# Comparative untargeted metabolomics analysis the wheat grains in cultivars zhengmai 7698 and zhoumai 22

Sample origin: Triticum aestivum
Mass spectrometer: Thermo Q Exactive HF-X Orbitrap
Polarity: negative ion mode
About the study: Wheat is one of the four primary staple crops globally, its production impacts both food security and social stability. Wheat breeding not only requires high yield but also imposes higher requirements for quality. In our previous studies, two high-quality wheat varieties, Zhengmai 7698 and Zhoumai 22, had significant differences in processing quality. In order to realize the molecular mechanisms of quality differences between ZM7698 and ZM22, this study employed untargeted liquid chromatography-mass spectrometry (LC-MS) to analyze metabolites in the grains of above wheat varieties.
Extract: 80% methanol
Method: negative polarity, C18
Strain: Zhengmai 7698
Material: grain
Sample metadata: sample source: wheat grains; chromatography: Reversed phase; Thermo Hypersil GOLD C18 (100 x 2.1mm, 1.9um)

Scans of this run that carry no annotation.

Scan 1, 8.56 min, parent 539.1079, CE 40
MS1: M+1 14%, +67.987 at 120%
{"mz": [112.985, 267.159, 300.971, 199.172, 301.014, 248.963, 180.973, 335.223, 469.865, 271.821], "intensity": [100, 51, 43, 39, 28, 26, 15, 14, 12, 12]}

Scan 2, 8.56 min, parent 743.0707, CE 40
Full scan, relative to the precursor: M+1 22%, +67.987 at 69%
{"mz": [279.233, 216.248, 255.237, 216.221, 300.976, 301.011, 78.958], "intensity": [100, 70, 50, 47, 28, 18, 17]}

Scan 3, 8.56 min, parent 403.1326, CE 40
{"mz": [112.985, 267.158, 199.170, 335.227, 300.984, 383.000, 228.988, 113.146, 95.049], "intensity": [100, 97, 90, 49, 25, 23, 13, 12, 11]}

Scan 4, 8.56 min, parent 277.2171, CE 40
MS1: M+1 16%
{"mz": [277.217, 214.238, 192.991, 256.987, 216.993, 228.991, 209.005], "intensity": [100, 6, 1, 1, 1, 1, 1]}

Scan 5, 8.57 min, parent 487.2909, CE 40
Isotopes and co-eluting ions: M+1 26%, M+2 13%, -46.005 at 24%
{"mz": [277.217, 300.989, 163.062, 124.022, 153.202, 58.946], "intensity": [100, 49, 9, 8, 7, 6]}

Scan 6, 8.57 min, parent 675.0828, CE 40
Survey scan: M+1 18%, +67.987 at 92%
{"mz": [214.165, 300.979, 214.143, 340.136, 442.323, 331.942, 137.146, 186.969, 95.925, 175.925], "intensity": [100, 23, 9, 7, 7, 7, 6, 6, 6, 5]}

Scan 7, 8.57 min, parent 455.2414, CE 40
{"mz": [227.201, 112.984, 152.995, 300.996, 114.990, 248.962, 250.966, 78.958, 62.035], "intensity": [100, 38, 25, 24, 14, 9, 9, 8, 4]}

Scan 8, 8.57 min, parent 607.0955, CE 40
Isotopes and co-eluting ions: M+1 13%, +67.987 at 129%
{"mz": [213.920, 301.004, 213.894, 437.472, 71.046, 149.977, 136.067, 193.993], "intensity": [100, 26, 22, 9, 7, 7, 7, 6]}

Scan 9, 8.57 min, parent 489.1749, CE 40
{"mz": [353.200, 148.956, 301.003, 284.936, 96.960, 216.945, 120.962, 352.925, 421.193, 112.986, 175.816, 159.206, 69.060], "intensity": [100, 48, 28, 27, 25, 13, 11, 9, 9, 7, 6, 6, 6]}

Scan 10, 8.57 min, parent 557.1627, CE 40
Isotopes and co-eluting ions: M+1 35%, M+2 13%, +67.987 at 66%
{"mz": [353.200, 148.956, 96.959, 284.935, 352.922, 216.947, 300.996, 421.195, 120.961, 206.165, 112.986, 300.948, 154.201], "intensity": [100, 43, 34, 27, 15, 15, 14, 11, 9, 8, 8, 6, 6]}

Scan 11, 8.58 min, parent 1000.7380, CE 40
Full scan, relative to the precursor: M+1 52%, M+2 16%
{"mz": [279.233, 300.992, 1000.741, 709.977, 617.247, 787.020, 687.843, 137.834, 308.909], "intensity": [100, 76, 67, 13, 13, 12, 10, 9, 9]}

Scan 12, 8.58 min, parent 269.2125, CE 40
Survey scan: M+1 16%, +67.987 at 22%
{"mz": [269.213, 248.998, 228.988, 59.013, 132.980, 216.258, 197.193, 116.995, 240.991, 178.995, 251.205, 70.924, 152.999, 104.984, 182.988, 183.094], "intensity": [100, 27, 25, 21, 11, 10, 10, 9, 6, 6, 6, 5, 5, 5, 4, 4]}

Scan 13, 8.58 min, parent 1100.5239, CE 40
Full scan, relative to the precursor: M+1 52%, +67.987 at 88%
{"mz": [301.010, 300.968, 709.883, 515.243, 758.653], "intensity": [100, 57, 42, 21, 20]}

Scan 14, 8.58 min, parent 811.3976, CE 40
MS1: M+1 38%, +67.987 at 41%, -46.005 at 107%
{"mz": [301.001, 638.845, 547.975, 770.089, 657.576, 180.900, 239.172, 324.852], "intensity": [100, 74, 56, 55, 55, 53, 53, 51]}

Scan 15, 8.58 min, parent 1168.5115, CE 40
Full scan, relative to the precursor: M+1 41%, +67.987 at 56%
{"mz": [300.980, 711.005, 536.483, 1051.637, 112.985, 360.968, 822.972, 547.231, 271.892, 96.030], "intensity": [100, 39, 15, 13, 13, 12, 12, 11, 11, 10]}

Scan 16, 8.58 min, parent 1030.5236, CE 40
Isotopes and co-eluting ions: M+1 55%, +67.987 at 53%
{"mz": [300.968, 301.024, 710.975, 112.985, 495.371, 710.717, 295.743, 123.897, 285.777], "intensity": [100, 73, 52, 42, 36, 36, 35, 34, 31]}

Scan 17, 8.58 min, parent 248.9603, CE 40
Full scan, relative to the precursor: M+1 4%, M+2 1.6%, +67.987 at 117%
{"mz": [112.984, 180.972], "intensity": [100, 4]}

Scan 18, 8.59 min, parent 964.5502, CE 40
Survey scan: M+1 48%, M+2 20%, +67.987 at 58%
{"mz": [214.089, 300.980, 112.986, 961.757, 269.096, 240.141, 91.069, 117.896, 91.970], "intensity": [100, 28, 20, 7, 7, 7, 7, 6, 6]}

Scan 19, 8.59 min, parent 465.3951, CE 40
{"mz": [300.984, 421.413, 329.133, 240.207, 174.957, 239.204, 96.960, 146.961, 78.958], "intensity": [100, 83, 77, 53, 40, 36, 23, 22, 20]}

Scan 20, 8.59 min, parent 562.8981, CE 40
{"mz": [277.217, 502.295, 112.985, 290.949, 222.964, 300.975, 154.975, 301.024, 259.748], "intensity": [100, 94, 83, 70, 43, 25, 20, 13, 12]}

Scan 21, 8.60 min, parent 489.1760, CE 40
{"mz": [213.776, 353.199, 148.956, 284.935, 301.007, 213.750, 96.960, 216.946, 120.962, 90.120, 112.985, 278.226, 91.038], "intensity": [100, 72, 57, 25, 25, 22, 14, 13, 11, 8, 7, 7, 6]}

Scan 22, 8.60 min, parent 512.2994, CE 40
{"mz": [452.278, 227.201, 213.754, 300.991, 213.790, 102.957, 104.954, 213.824, 78.958, 130.175, 250.768, 170.108, 178.946, 102.971], "intensity": [100, 85, 57, 26, 17, 12, 11, 10, 10, 9, 9, 8, 8, 8]}

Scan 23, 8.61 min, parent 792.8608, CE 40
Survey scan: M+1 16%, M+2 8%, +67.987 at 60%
{"mz": [300.973, 301.014, 112.985, 246.097, 498.879, 187.883, 286.167], "intensity": [100, 56, 52, 42, 41, 36, 29]}

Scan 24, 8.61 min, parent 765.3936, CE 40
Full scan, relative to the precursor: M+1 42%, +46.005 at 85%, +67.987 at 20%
{"mz": [214.474, 301.005, 62.420, 214.450, 283.242, 80.536, 587.056, 90.197], "intensity": [100, 22, 11, 9, 8, 8, 8, 6]}

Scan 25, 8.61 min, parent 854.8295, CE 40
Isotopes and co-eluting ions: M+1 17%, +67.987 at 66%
{"mz": [215.707, 215.681, 300.986, 62.398, 190.569, 70.101, 153.825, 165.725, 98.487], "intensity": [100, 60, 44, 28, 17, 15, 15, 14, 14]}

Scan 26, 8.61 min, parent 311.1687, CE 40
{"mz": [311.169, 174.955, 146.960, 183.011, 184.019, 118.965, 242.943, 216.010, 243.196, 160.976, 149.096], "intensity": [100, 74, 42, 24, 9, 6, 6, 3, 3, 2, 2]}

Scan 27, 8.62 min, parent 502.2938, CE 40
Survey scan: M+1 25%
{"mz": [277.217, 502.294, 78.958, 215.963, 224.069, 215.989, 301.006, 168.043, 300.972, 231.920], "intensity": [100, 55, 16, 11, 9, 7, 4, 4, 3, 2]}

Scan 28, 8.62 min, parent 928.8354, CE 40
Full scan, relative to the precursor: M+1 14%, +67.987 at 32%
{"mz": [301.010, 300.968, 709.873, 536.538, 908.989], "intensity": [100, 65, 58, 25, 24]}

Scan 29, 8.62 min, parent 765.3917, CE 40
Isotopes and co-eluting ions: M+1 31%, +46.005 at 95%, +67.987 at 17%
{"mz": [300.974, 301.016, 711.584, 711.474, 405.952, 115.040, 145.165, 90.000, 550.637], "intensity": [100, 42, 24, 20, 20, 16, 15, 14, 14]}

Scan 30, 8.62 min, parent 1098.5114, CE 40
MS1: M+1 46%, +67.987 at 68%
{"mz": [215.166, 301.009, 300.971, 408.876, 1087.066, 758.466, 506.681, 112.985, 194.019], "intensity": [100, 18, 14, 10, 10, 9, 8, 8, 8]}

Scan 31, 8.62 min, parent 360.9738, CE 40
{"mz": [157.011, 89.023, 293.217, 340.992, 293.182, 300.982, 96.959, 112.985, 320.994, 328.706, 225.002, 162.177, 100.936], "intensity": [100, 76, 62, 21, 20, 18, 15, 15, 11, 9, 9, 9, 8]}

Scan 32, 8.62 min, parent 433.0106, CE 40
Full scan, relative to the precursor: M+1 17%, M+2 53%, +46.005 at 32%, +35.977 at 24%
{"mz": [218.130, 433.007, 152.997, 284.977, 297.248, 352.987, 164.961, 202.118, 112.986, 191.869, 119.857], "intensity": [100, 42, 38, 24, 16, 15, 13, 13, 13, 13, 12]}

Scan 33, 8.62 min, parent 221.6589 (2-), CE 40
{"mz": [154.991, 180.993, 200.998, 59.013, 218.134, 206.023, 414.189, 200.019, 349.907, 206.149], "intensity": [100, 31, 29, 29, 28, 26, 19, 15, 14, 13]}

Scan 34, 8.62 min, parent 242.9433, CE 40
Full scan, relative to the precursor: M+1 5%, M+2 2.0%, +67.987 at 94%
{"mz": [174.955, 146.960, 118.965, 197.190, 160.976], "intensity": [100, 70, 15, 5, 3]}

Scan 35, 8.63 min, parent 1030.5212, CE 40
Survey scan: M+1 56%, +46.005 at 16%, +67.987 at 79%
{"mz": [300.989, 710.040, 112.986, 852.564, 148.107, 214.818, 515.844, 520.157, 275.874, 317.937], "intensity": [100, 36, 25, 17, 14, 14, 14, 14, 13, 13]}

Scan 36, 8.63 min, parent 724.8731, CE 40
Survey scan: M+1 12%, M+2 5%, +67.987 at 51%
{"mz": [300.977, 711.338, 711.214, 55.899, 112.985, 533.336, 75.047], "intensity": [100, 44, 25, 24, 22, 20, 17]}

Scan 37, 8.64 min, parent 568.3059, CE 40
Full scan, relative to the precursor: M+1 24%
{"mz": [568.307, 301.010, 300.968, 128.035, 143.047, 63.944, 99.056, 67.892, 159.158], "intensity": [100, 28, 24, 21, 18, 10, 10, 9, 8]}

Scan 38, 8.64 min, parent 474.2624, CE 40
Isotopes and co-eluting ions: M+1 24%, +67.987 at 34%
{"mz": [474.263, 277.218, 78.958, 300.972, 301.012, 368.808, 149.871], "intensity": [100, 65, 40, 25, 17, 11, 10]}

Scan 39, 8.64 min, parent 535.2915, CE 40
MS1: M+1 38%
{"mz": [215.937, 300.982, 112.985, 242.752, 182.940, 232.762, 177.907, 233.273, 142.071], "intensity": [100, 17, 14, 11, 10, 10, 10, 9, 9]}

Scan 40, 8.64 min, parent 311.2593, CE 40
{"mz": [174.955, 146.960, 183.011, 311.257, 184.019, 242.943, 118.965, 301.001, 149.096, 216.009, 243.196], "intensity": [100, 51, 19, 14, 8, 8, 8, 3, 2, 2, 2]}

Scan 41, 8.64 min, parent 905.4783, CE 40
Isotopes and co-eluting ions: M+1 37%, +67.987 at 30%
{"mz": [300.982, 713.419, 713.561, 903.745, 824.862, 791.819, 265.926, 159.093, 542.991], "intensity": [100, 16, 15, 10, 9, 9, 9, 8, 8]}

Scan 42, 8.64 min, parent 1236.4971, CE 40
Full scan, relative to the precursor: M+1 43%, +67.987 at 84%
{"mz": [300.971, 301.029, 1049.642, 405.122, 709.898, 405.712], "intensity": [100, 53, 25, 24, 22, 21]}

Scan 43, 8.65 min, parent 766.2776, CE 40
{"mz": [279.233, 300.993, 78.958, 504.314, 279.201, 710.368, 112.985, 168.043], "intensity": [100, 10, 8, 3, 3, 3, 2, 2]}

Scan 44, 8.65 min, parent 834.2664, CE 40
{"mz": [300.990, 711.010, 723.479, 255.235], "intensity": [100, 26, 16, 16]}

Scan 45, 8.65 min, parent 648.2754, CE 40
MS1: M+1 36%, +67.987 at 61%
{"mz": [301.006, 214.749, 556.763, 112.985, 78.045, 66.012, 56.063], "intensity": [100, 92, 47, 43, 41, 40, 35]}

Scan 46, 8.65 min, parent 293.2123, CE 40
{"mz": [293.216, 96.959, 89.023, 157.011, 252.992, 273.000, 112.985, 244.985, 221.155, 192.007, 185.003, 92.995, 224.997, 184.895, 159.210], "intensity": [100, 65, 44, 31, 10, 10, 6, 6, 6, 5, 4, 3, 3, 3, 3]}

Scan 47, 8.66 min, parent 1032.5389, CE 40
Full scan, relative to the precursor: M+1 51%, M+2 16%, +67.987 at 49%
{"mz": [300.999, 112.986, 710.198, 156.499, 214.412, 311.461, 109.480], "intensity": [100, 35, 22, 15, 13, 13, 13]}

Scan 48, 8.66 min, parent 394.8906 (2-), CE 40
{"mz": [146.938, 190.928, 102.948, 300.987, 710.306, 62.510, 258.918, 112.985, 174.956, 65.626, 118.771, 116.648, 198.302, 111.449], "intensity": [100, 97, 64, 53, 15, 15, 14, 9, 8, 7, 6, 6, 6, 6]}

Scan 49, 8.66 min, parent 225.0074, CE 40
{"mz": [225.009, 208.976, 89.023, 204.989, 74.990, 157.013, 179.056, 176.998, 150.990, 93.001, 110.975, 185.004, 164.998, 209.932, 154.993, 159.110, 56.993, 74.897], "intensity": [100, 82, 25, 22, 8, 8, 6, 5, 4, 4, 3, 3, 3, 3, 3, 2, 2, 2]}

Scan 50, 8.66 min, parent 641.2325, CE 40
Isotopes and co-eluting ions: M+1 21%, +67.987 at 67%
{"mz": [300.983, 505.262, 161.951, 157.827], "intensity": [100, 17, 14, 12]}

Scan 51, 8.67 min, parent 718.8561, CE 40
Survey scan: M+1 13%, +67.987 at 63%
{"mz": [300.992, 710.482, 612.132, 468.550, 329.397, 708.519, 267.855, 73.921], "intensity": [100, 27, 14, 14, 13, 13, 13, 12]}

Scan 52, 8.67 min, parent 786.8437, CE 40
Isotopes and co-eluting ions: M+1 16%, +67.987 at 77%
{"mz": [216.235, 300.979, 301.014, 97.083, 214.753], "intensity": [100, 24, 13, 13, 10]}

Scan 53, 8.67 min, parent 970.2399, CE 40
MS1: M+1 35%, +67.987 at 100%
{"mz": [300.987, 710.696, 117.626, 176.694, 116.329, 140.808, 408.913, 98.276], "intensity": [100, 27, 12, 11, 11, 11, 10, 9]}

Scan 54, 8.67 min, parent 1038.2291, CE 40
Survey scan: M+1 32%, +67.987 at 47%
{"mz": [301.000, 340.189, 300.942, 457.418, 472.240, 710.845, 300.882, 89.022], "intensity": [100, 32, 28, 27, 24, 24, 23, 22]}

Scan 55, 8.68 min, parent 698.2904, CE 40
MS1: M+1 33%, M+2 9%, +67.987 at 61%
{"mz": [112.985, 300.995, 555.557, 503.268, 304.846, 66.024], "intensity": [100, 55, 16, 16, 16, 14]}

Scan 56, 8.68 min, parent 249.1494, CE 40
{"mz": [112.984, 249.149, 205.159, 180.973], "intensity": [100, 31, 15, 4]}

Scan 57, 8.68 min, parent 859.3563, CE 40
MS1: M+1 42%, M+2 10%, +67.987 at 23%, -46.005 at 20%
{"mz": [300.996, 710.379, 112.985, 687.511, 388.250, 63.923], "intensity": [100, 32, 31, 15, 15, 13]}

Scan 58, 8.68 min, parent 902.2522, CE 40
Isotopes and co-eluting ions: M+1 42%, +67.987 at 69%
{"mz": [216.009, 300.994, 296.750, 770.481, 833.291, 88.088, 69.879, 197.186, 435.693], "intensity": [100, 24, 11, 11, 11, 10, 9, 9, 9]}

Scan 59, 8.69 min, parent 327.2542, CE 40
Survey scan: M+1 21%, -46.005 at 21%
{"mz": [327.254, 309.244, 102.948, 301.004, 146.938, 190.931, 265.257, 300.962, 306.984, 242.989, 103.986, 241.016, 286.996, 57.900], "intensity": [100, 50, 24, 21, 18, 14, 12, 8, 6, 4, 3, 3, 3, 3]}

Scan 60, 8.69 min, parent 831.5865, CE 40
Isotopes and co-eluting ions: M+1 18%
{"mz": [301.003, 710.542, 300.962, 422.204, 466.570, 198.075, 171.957], "intensity": [100, 27, 24, 15, 15, 14, 14]}

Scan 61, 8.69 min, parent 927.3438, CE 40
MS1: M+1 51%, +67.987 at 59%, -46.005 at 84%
{"mz": [300.996, 798.281, 845.662, 301.062, 300.937, 84.042, 170.872, 483.423, 301.372, 295.966, 301.106, 64.946], "intensity": [100, 28, 28, 26, 25, 25, 24, 23, 23, 23, 22, 21]}

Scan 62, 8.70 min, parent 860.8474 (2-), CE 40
{"mz": [301.008, 300.967, 709.511, 984.927, 159.199, 164.015], "intensity": [100, 54, 47, 26, 26, 21]}

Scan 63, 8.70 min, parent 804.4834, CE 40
{"mz": [281.249, 300.994, 255.236, 279.236, 709.588, 528.925, 284.131, 799.194, 63.990, 192.240, 166.834], "intensity": [100, 77, 34, 31, 22, 12, 11, 11, 10, 9, 8]}
